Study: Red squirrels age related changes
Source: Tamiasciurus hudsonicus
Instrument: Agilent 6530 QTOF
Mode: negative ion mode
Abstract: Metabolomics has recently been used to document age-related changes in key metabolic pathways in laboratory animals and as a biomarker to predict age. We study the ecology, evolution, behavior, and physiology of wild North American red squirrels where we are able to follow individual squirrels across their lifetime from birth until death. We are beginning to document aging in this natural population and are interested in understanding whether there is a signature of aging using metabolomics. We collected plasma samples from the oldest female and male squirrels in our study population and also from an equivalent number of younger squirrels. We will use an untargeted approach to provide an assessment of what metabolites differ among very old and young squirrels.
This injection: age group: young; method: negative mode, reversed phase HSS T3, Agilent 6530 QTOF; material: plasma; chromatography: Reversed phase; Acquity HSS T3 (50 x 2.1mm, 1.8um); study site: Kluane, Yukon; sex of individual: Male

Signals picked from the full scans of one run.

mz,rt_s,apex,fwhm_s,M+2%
203.082,220,6.7e5,7,23
407.173,220,2.4e5,6,49
429.155,220,5.4e4,7,52
239.059,220,3.8e4,7,57
411.164,220,1.6e4,6,5
145.050,221,6.0e4,5,1
271.070,221,1.8e4,11,-
261.039,221,1.7e4,9,50
322.006,222,2.9e4,5,-
181.050,236,9.6e4,5,1
203.002,239,5.6e4,6,6
156.066,242,2.0e4,9,-
307.044,245,3.3e4,16,-
285.062,246,8.8e5,14,2
571.132,246,6.3e5,4,6
593.113,246,6.0e4,6,12
258.992,250,1.3e4,25,-
190.054,251,1.4e4,6,-
222.077,260,1.4e4,5,-
269.067,261,5.9e4,12,3
158.082,263,1.6e4,7,-
416.183,264,1.5e4,5,4
129.056,268,5.2e5,9,-
281.100,268,1.2e4,7,-
197.043,269,1.8e4,10,-
242.997,279,5.4e4,22,6
197.042,290,1.3e4,13,-
129.056,292,6.1e5,9,1
330.096,293,2.2e4,9,-
178.051,295,7.1e5,8,1
338.892,295,1.9e4,7,88
214.027,295,1.7e4,8,32
357.109,296,5.3e4,6,4
379.091,296,3.1e4,7,4
557.261,296,2.3e4,4,7
246.038,296,1.5e4,10,-
175.061,300,2.6e4,13,-
205.025,327,1.8e4,6,-
137.037,328,3.1e4,6,-
131.071,339,7.3e4,6,1
165.019,339,1.6e4,23,-
212.979,345,7.1e4,7,-
192.066,346,4.8e4,6,-
168.989,346,4.7e4,7,-
299.077,346,3.1e4,9,3
250.072,350,2.8e4,8,-
159.066,352,1.2e4,8,-
165.019,354,3.5e4,5,2
510.156,373,3.8e4,7,9
131.071,378,3.0e4,7,-
361.129,389,2.3e4,6,5
131.071,393,4.6e4,7,-
249.088,396,3.7e4,6,-
165.056,399,1.1e5,5,1
345.134,404,2.9e4,6,4
283.083,409,2.0e4,6,4
172.097,418,1.3e4,6,-
199.007,430,4.8e4,7,6
165.055,433,4.6e4,6,-
172.098,439,7.6e4,5,1
345.135,453,1.1e5,5,4
204.066,453,3.1e4,6,2
112.986,465,1.5e4,220,-
206.082,472,7.0e4,6,2
172.097,474,1.2e4,5,-
295.082,480,1.9e5,6,2
363.070,480,1.4e4,6,-
245.093,485,8.5e4,6,2
297.038,504,1.4e4,8,-
137.024,504,5.9e4,10,1
173.082,507,4.0e4,5,2
505.976,517,1.3e4,7,-
691.278,519,2.6e6,5,12
345.135,519,1.6e6,7,3
713.260,519,2.1e5,6,11
691.501,519,2.0e5,4,8
381.112,519,1.3e5,8,34
413.122,522,3.7e4,10,-
204.066,525,4.1e4,5,2
311.093,527,4.1e4,6,-
347.151,544,2.7e5,5,3
695.307,544,4.9e4,4,11
383.127,544,3.5e4,5,33
415.138,544,2.0e4,6,-
297.098,566,1.2e4,5,-
743.335,583,2.1e4,4,-
179.035,639,4.3e4,6,-
473.146,642,1.3e5,5,5
159.102,655,1.4e4,5,-
187.098,656,2.3e5,5,2
209.079,657,1.9e4,6,-
149.060,662,1.9e4,5,2
359.171,673,1.6e4,5,4
309.101,684,1.4e4,11,-
199.097,696,2.0e4,5,-
829.306,700,8.2e4,6,-
359.171,705,1.8e4,5,5
509.240,705,2.3e4,5,12
159.102,715,2.4e4,5,-
157.087,735,1.3e5,9,-
527.251,736,4.1e4,5,7
199.097,739,1.3e4,5,-
527.250,747,1.3e4,6,15
345.156,757,1.7e4,5,-
541.266,760,2.6e4,6,8
751.255,762,2.4e4,14,-
373.151,765,2.0e4,5,-
507.224,766,2.5e4,5,-
507.224,788,2.3e4,5,-
385.187,790,7.3e4,5,5
201.113,790,1.3e4,5,-
537.235,792,2.6e4,5,7
159.103,797,2.9e5,6,1
200.129,797,2.4e4,5,-
227.090,797,1.7e4,6,-
401.209,813,2.2e4,6,38
411.239,814,3.1e4,5,12
395.163,815,1.8e4,5,37
513.271,819,1.8e4,7,8
359.171,822,2.3e4,5,5
511.255,823,1.6e4,5,-
185.118,825,2.8e4,5,-
387.203,828,2.7e4,5,5
493.244,832,2.0e4,5,10
385.187,834,3.3e4,5,-
513.271,840,4.8e4,5,6
407.208,842,1.5e5,5,7
397.179,842,8.1e4,5,33
493.245,847,8.0e4,5,6
687.287,847,1.5e4,7,-
359.172,857,6.4e4,5,4
343.140,860,2.1e4,6,4
689.303,862,2.3e4,7,10
514.285,869,3.3e4,8,11
387.202,888,1.6e4,5,-
221.082,888,3.0e4,5,2
511.255,890,3.6e4,5,-
387.203,900,3.1e4,5,5
511.256,902,4.6e4,5,-
383.114,903,2.9e4,5,5
183.102,904,3.6e4,8,-
215.128,905,2.2e4,5,-
513.271,908,5.1e4,5,7
305.161,912,2.2e4,5,3
229.144,913,4.9e4,5,2
509.240,915,1.6e4,10,-
360.239,919,2.1e4,6,4
329.161,922,2.3e4,5,-
185.118,936,5.1e4,6,2
513.271,936,4.0e4,5,-
173.118,937,1.2e4,6,-
357.156,945,1.4e4,5,-
441.177,945,1.9e4,5,7
514.284,946,2.6e4,8,-
511.255,948,2.2e4,10,-
291.066,949,2.7e4,8,4
187.134,954,3.1e4,5,-
509.240,955,1.5e4,6,-
242.176,960,2.4e4,4,-
495.260,960,2.3e4,5,-
513.271,961,1.7e4,20,-
530.279,961,1.6e4,12,11
307.061,962,3.6e4,22,-
185.118,963,4.5e5,5,1
253.107,963,2.2e4,6,-
393.226,963,1.3e4,4,-
497.276,963,1.9e4,5,12
329.161,963,1.7e4,5,-
285.090,966,1.4e4,5,35
512.265,971,2.5e4,7,-
511.256,971,4.4e4,5,-
497.276,972,5.0e4,5,6
427.197,972,2.7e4,6,10
401.217,977,1.3e4,5,6
491.301,981,2.5e4,5,7
187.134,991,1.6e4,5,-
514.285,996,1.4e4,8,12
530.280,996,2.1e4,8,10
427.198,997,1.3e4,5,-
511.256,1001,1.8e4,5,-
299.186,1002,3.1e4,5,4
239.128,1005,2.8e4,5,-
637.359,1009,2.9e4,5,10
255.160,1012,1.3e4,5,-
329.233,1016,1.6e4,5,-
343.177,1020,5.9e5,5,3
687.360,1020,4.9e4,4,10
411.164,1020,3.0e4,6,-
709.343,1020,1.4e4,4,13
285.207,1026,2.0e4,5,3
185.118,1027,2.8e4,9,-
333.207,1030,1.2e4,5,-
301.202,1034,7.3e4,5,3
319.176,1037,2.8e4,5,4
365.164,1041,3.2e4,6,8
255.121,1049,1.7e4,6,-
187.134,1049,2.8e5,5,1
194.082,1052,4.9e4,6,2
293.176,1054,3.0e4,5,4
287.223,1058,7.7e4,5,3
112.986,1066,1.7e4,589,-
491.301,1071,2.2e4,4,-
551.323,1080,2.0e4,5,9
541.334,1082,1.3e4,5,-
213.149,1098,1.9e4,5,4
325.202,1103,2.0e4,5,-
660.168,1104,2.5e4,7,12
477.250,1109,1.3e4,5,8
514.286,1113,2.3e6,10,10
582.273,1115,4.1e4,14,-
459.203,1115,1.2e4,5,7
283.111,1117,2.2e4,15,-
651.337,1120,1.3e4,5,12
333.192,1126,6.3e4,5,3
673.308,1126,1.7e4,10,10
497.276,1129,1.4e4,5,-
578.355,1139,6.1e4,6,7
541.339,1144,3.4e4,4,7
371.208,1146,4.5e4,5,4
433.244,1149,1.5e4,4,7
329.233,1156,1.8e4,5,-
371.208,1157,1.2e5,5,4
257.176,1161,1.2e4,4,-
416.302,1163,7.7e4,5,4
399.202,1165,1.7e4,9,-
387.182,1168,1.1e5,6,4
375.202,1171,1.9e4,7,5
556.325,1174,1.6e4,4,8
215.165,1177,1.3e4,5,-
347.208,1180,1.1e5,5,3
525.344,1181,1.2e5,4,8
515.314,1181,3.5e4,5,33
375.203,1187,3.3e4,7,5
411.203,1188,1.0e5,5,5
239.165,1191,1.9e4,5,-
237.150,1191,1.6e4,5,-
621.366,1198,2.5e4,4,12
347.208,1201,2.0e5,5,3
827.553,1201,3.8e4,4,15
415.196,1201,1.5e4,5,5
525.345,1201,7.6e5,5,7
515.316,1201,1.5e5,5,35
995.661,1201,5.7e4,4,53
130.944,1203,1.4e4,93,-
495.260,1204,3.6e4,5,8
498.291,1213,1.6e5,11,9
311.223,1214,1.5e4,5,-
471.260,1217,1.7e4,5,7
611.380,1220,3.5e4,5,10
413.218,1220,1.9e4,7,6
447.261,1223,1.2e4,5,-
771.455,1224,3.6e4,4,13
385.225,1225,3.7e5,5,4
453.212,1225,1.8e4,5,5
271.191,1226,1.3e4,4,-
313.238,1229,1.4e4,5,-
475.307,1230,1.8e4,5,8
397.224,1232,2.8e5,5,4
465.211,1232,1.7e4,5,-
612.318,1232,1.3e4,5,11
407.281,1235,2.6e4,4,5
426.136,1239,2.1e4,4,5
373.223,1248,4.7e4,5,4
315.254,1252,2.4e4,4,3
389.218,1253,2.1e4,8,5
361.223,1253,2.8e4,5,-
445.296,1258,1.4e4,4,-
241.181,1260,1.4e4,4,-
429.211,1264,1.3e4,4,-
361.224,1265,2.2e5,4,3
473.276,1266,2.5e4,4,-
379.249,1266,3.1e4,3,-
309.207,1274,2.8e4,4,3
458.313,1276,1.3e4,15,6
315.254,1277,2.8e4,4,3
285.207,1278,4.8e4,4,2
509.277,1281,1.3e4,4,-
593.370,1286,2.1e4,4,16
485.262,1287,1.3e4,10,11
295.228,1288,6.8e4,4,4
271.228,1292,3.3e4,3,3
299.223,1292,1.2e4,4,4
375.239,1293,6.8e4,4,-
753.408,1294,7.2e4,7,12
376.204,1294,5.5e4,7,-
295.228,1295,1.8e5,3,-
331.205,1295,1.7e4,3,31
569.406,1295,1.3e4,3,7
555.427,1298,6.4e4,3,7
512.300,1298,8.3e4,4,6
502.271,1299,1.3e4,4,36
431.280,1301,1.5e4,5,-
375.239,1302,5.9e4,4,-
376.238,1302,1.4e4,3,-
311.224,1302,5.1e5,3,-
562.316,1302,1.4e5,4,6
333.205,1302,3.4e4,4,-
828.540,1302,2.7e4,3,14
552.286,1302,2.3e4,4,37
474.263,1305,2.8e4,3,-
379.248,1306,1.9e4,7,-
299.223,1306,2.5e4,3,-
407.280,1306,1.8e4,4,-
295.228,1307,6.1e4,3,-
391.286,1308,1.4e4,4,-
378.242,1309,7.0e4,3,-
555.427,1309,2.7e4,3,-
116.928,1309,1.5e4,43,-
297.244,1310,2.5e5,8,-
557.444,1310,1.2e5,3,7
130.944,1310,3.6e4,20,-
333.220,1310,3.4e4,3,37
100.934,1310,2.5e4,19,-
199.171,1310,1.9e5,3,1
337.239,1310,1.2e5,3,3
267.158,1310,2.9e4,4,-
365.231,1310,2.5e4,6,-
482.285,1310,1.9e4,3,-
245.176,1310,1.5e4,3,-
579.424,1310,1.5e4,3,-
359.221,1310,1.2e4,3,-
716.488,1311,2.9e4,3,10
854.556,1311,1.5e4,3,17
299.097,1311,1.3e4,4,9
562.317,1312,8.0e5,4,6
552.287,1312,8.7e4,4,37
630.303,1312,2.7e4,5,8
814.561,1312,4.3e4,4,12
243.196,1312,2.2e4,4,-
429.301,1313,3.2e4,3,-
991.579,1313,2.1e4,3,21
474.263,1314,1.5e5,3,4
343.082,1314,3.9e4,4,-
357.264,1315,1.6e4,3,-
538.315,1316,6.8e4,5,7
349.239,1316,2.4e5,3,3
305.248,1316,1.4e4,4,-
371.222,1316,1.3e4,4,-
431.284,1317,1.3e4,4,-
433.296,1318,2.6e4,5,-
554.303,1320,1.0e5,4,35
632.319,1320,3.2e4,4,9
564.332,1320,9.6e5,4,6
377.273,1320,1.2e4,18,-
476.280,1322,2.3e5,3,5
337.239,1322,3.2e4,4,-
995.612,1322,1.9e4,3,20
588.332,1322,1.9e5,3,6
526.316,1322,1.1e5,4,7
578.303,1322,2.1e4,3,34
516.287,1322,1.3e4,4,36
612.330,1323,1.7e4,4,-
500.280,1323,8.1e4,4,5
524.279,1324,1.9e4,3,-
313.239,1325,2.1e5,3,3
335.221,1325,2.3e4,2,-
469.319,1325,1.5e4,3,9
297.243,1326,3.1e4,4,-
632.319,1326,2.6e4,3,10
832.572,1326,2.4e4,2,-
554.303,1327,8.9e4,4,35
564.333,1327,1.2e6,5,6
401.291,1327,1.5e4,5,-
367.247,1328,1.2e4,3,-
299.260,1328,5.1e5,3,2
818.593,1328,5.7e4,3,15
476.280,1329,9.4e5,4,5
588.332,1329,1.7e5,5,-
335.235,1329,1.7e4,4,35
995.612,1330,6.3e4,4,17
612.330,1330,1.3e4,4,-
500.280,1330,3.1e5,3,5
524.279,1330,5.8e4,3,6
410.141,1330,5.3e4,3,4
469.318,1331,4.2e4,3,-
971.611,1331,2.6e4,3,16
540.332,1331,3.8e5,4,5
530.303,1332,3.7e4,3,34
351.254,1332,1.3e4,4,-
452.281,1332,2.7e4,3,-
397.296,1332,1.7e4,4,-
365.268,1332,1.3e4,3,-
552.331,1333,2.4e4,4,-
349.239,1333,2.3e4,3,-
375.254,1333,1.6e4,3,-
590.347,1335,4.6e4,4,7
363.254,1335,2.3e5,3,4
130.944,1335,3.3e4,5,5
319.264,1335,1.6e4,4,-
116.928,1335,1.4e4,6,-
339.254,1336,1.0e5,3,4
858.587,1336,3.0e4,3,-
577.375,1336,1.7e4,3,-
376.156,1337,1.2e5,3,4
608.319,1337,2.2e4,3,9
834.587,1337,1.2e4,2,8
530.303,1337,8.3e4,6,36
540.332,1338,1.2e6,5,6
540.534,1338,8.2e4,2,-
452.279,1339,2.4e5,3,4
